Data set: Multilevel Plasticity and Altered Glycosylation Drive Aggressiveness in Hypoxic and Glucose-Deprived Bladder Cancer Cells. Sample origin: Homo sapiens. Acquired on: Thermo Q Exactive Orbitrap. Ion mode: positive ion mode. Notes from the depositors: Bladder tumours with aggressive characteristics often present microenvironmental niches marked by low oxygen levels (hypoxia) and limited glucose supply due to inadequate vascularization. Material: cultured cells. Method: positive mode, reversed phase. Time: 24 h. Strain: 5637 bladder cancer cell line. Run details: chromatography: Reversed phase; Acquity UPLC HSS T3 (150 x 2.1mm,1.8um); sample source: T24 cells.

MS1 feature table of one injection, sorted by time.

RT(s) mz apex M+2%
294 102.0617 7.9e4 -
294 149.0129 7.9e4 -
294 379.0836 7.4e4 -
294 167.0702 7.3e4 -
295 170.9851 2.6e5 -
295 113.9718 2.0e5 -
295 115.9644 1.8e5 -
295 102.0400 1.2e5 -
295 114.0989 8.2e4 -
295 190.1590 7.8e4 -
295 105.0339 7.3e4 -
295 130.4920 7.0e4 -
295 182.9938 6.8e4 -
295 167.0255 6.8e4 -
297 153.0328 3.4e5 -
297 136.0309 3.3e5 -
297 155.0018 2.3e5 -
297 82.0658 1.9e5 -
297 153.0110 1.5e5 -
297 528.4986 1.4e5 -
297 154.4858 1.4e5 -
297 182.9994 1.2e5 -
297 261.1097 1.0e5 -
297 98.5175 1.0e5 -
297 84.0859 7.5e4 -
297 90.5314 7.0e4 -
298 113.9705 2.9e5 -
298 296.9648 1.7e5 -
298 143.0493 1.7e5 -
298 110.0268 1.5e5 -
298 154.9841 1.5e5 -
298 113.9599 1.3e5 -
298 125.9940 1.2e5 -
298 111.0099 9.8e4 -
298 89.5120 8.8e4 -
298 141.9682 7.6e4 -
298 108.0448 7.3e4 -
298 81.5255 7.0e4 -
298 149.0339 6.7e4 -
299 199.1805 2.2e5 -
299 136.0164 2.0e5 -
299 178.9908 1.9e5 -
300 135.9792 2.2e5 -
300 267.0790 2.1e5 -
300 154.9383 1.7e5 -
300 232.9675 1.3e5 -
300 182.9192 8.6e4 -
300 102.0069 8.1e4 -
302 84.0120 1.3e5 -
302 167.1431 1.0e5 -
302 98.4866 7.9e4 -
302 115.9578 7.8e4 -
302 445.1202 7.4e4 -
303 129.9588 3.3e5 -
303 142.9942 7.4e4 -
303 164.1265 6.3e4 -
304 168.0254 1.5e5 -
304 289.9269 7.4e4 -
304 104.0091 7.1e4 -
305 288.2896 3.2e5 -
305 117.9599 6.9e4 -
306 243.9216 1.3e5 -
308 244.2635 1.3e5 -
308 296.9713 1.1e5 -
308 117.0913 8.7e4 -
308 143.0853 6.8e4 -
308 184.9894 6.5e4 -
309 152.0387 1.1e5 -
309 281.0946 8.6e4 -
309 156.1384 8.6e4 -
309 124.0871 7.0e4 -
310 256.2635 1.3e5 -
310 98.5157 1.0e5 -
310 197.1537 1.0e5 -
310 125.9912 8.1e4 -
310 111.5413 7.8e4 -
310 177.0912 7.8e4 -
310 153.9984 7.8e4 -
310 103.0324 7.7e4 -
310 181.1587 7.7e4 -
310 261.8876 6.2e4 -
312 115.9643 1.7e5 -
312 155.0414 1.7e5 -
312 152.0329 1.4e5 -
312 537.1658 8.9e4 -
312 179.1432 8.9e4 -
312 215.1253 8.2e4 -
312 140.4883 7.9e4 -
312 183.1380 6.9e4 -
312 204.0003 6.6e4 -
313 237.1848 8.0e4 -
313 109.0111 7.6e4 -
313 610.1829 7.2e4 -
313 413.2661 6.9e4 -
313 148.0185 6.0e4 -
314 252.1402 2.6e5 -
314 318.0775 1.7e5 -
314 289.5779 1.4e5 -
314 240.0996 1.3e5 -
314 184.0732 1.3e5 -
314 482.2458 1.2e5 -
314 102.0379 5.8e4 -
315 127.0756 1.8e5 -
315 281.5919 1.0e5 -
315 211.1693 1.0e5 -
315 143.0490 7.1e4 -
315 175.1481 6.7e4 -
316 266.1516 1.8e5 -
316 98.5386 7.3e4 -
318 242.2842 1.9e5 -
318 155.0429 1.6e5 -
318 113.9972 1.5e5 -
318 136.0383 1.2e5 -
318 193.1588 1.2e5 -
318 298.9252 9.0e4 -
318 225.0292 8.7e4 -
318 167.0703 7.2e4 -
319 136.0168 1.8e5 -
319 113.9598 1.2e5 -
319 162.9738 7.2e4 -
319 205.1588 5.6e4 -
320 239.1641 1.4e5 -
320 214.2529 1.4e5 -
320 83.0395 1.2e5 -
320 159.1167 8.0e4 -
320 213.9831 7.1e4 -
321 181.1223 1.9e5 -
321 79.0187 1.1e5 -
321 98.5157 1.1e5 -
321 149.0297 5.8e4 -
323 90.0090 3.1e5 -
323 115.9642 1.7e5 -
324 117.9598 6.8e4 -
325 277.5913 8.0e4 -
326 302.1039 3.2e5 -
326 288.6282 2.7e5 -
326 261.1454 2.3e5 -
326 309.5927 2.3e5 -
326 317.5790 2.2e5 -
326 348.5457 2.1e5 -
326 324.4759 2.0e5 -
326 539.2058 1.9e5 -
326 269.6053 1.7e5 -
326 624.1533 1.5e5 -
326 319.1518 1.5e5 -
326 312.0291 1.4e5 -
326 451.7630 1.4e5 -
326 508.2524 1.4e5 -
326 294.1164 1.3e5 -
326 241.6121 1.3e5 -
326 229.0683 1.1e5 -
326 550.2328 1.1e5 -
326 317.0800 9.6e4 -
326 354.5566 9.2e4 -
328 280.6421 1.7e5 -
328 298.1045 1.5e5 -
328 269.1341 1.3e5 -
328 297.5641 1.3e5 -
328 262.1253 1.0e5 -
328 340.5592 1.0e5 -
328 348.0478 8.2e4 -
329 136.0173 1.8e5 -
329 289.0796 1.1e5 -
329 640.1258 1.0e5 -
330 113.9318 1.3e5 -
331 154.9389 1.4e5 -
331 136.0050 1.2e5 -
331 189.1638 6.2e4 -
333 207.1744 2.1e5 -
333 528.4986 7.7e4 -
333 206.1175 6.8e4 -
334 136.0382 1.0e5 -
334 134.0966 9.2e4 -
334 147.0344 6.7e4 -
335 219.9725 8.0e4 -
335 219.1129 6.2e4 -
336 113.9691 1.1e5 -
336 255.1581 1.0e5 -
336 285.8939 1.0e5 -
336 90.0920 9.5e4 -
336 249.9388 8.4e4 -
336 112.0066 8.4e4 -
336 190.1590 7.3e4 -
336 195.1743 7.2e4 -
338 163.9906 1.3e5 -
338 205.0172 1.1e5 -
338 190.9793 1.1e5 -
338 127.9814 8.7e4 -
338 183.0514 8.4e4 -
338 205.9717 8.2e4 -
338 167.9820 8.0e4 -
338 110.0604 7.9e4 -
339 115.1121 2.6e5 -
339 136.0641 2.4e5 -
339 255.2140 1.5e5 -
339 117.0913 1.3e5 -
339 166.9909 1.2e5 -
339 110.0511 1.2e5 -
339 148.4746 9.1e4 -
339 204.0003 7.4e4 -
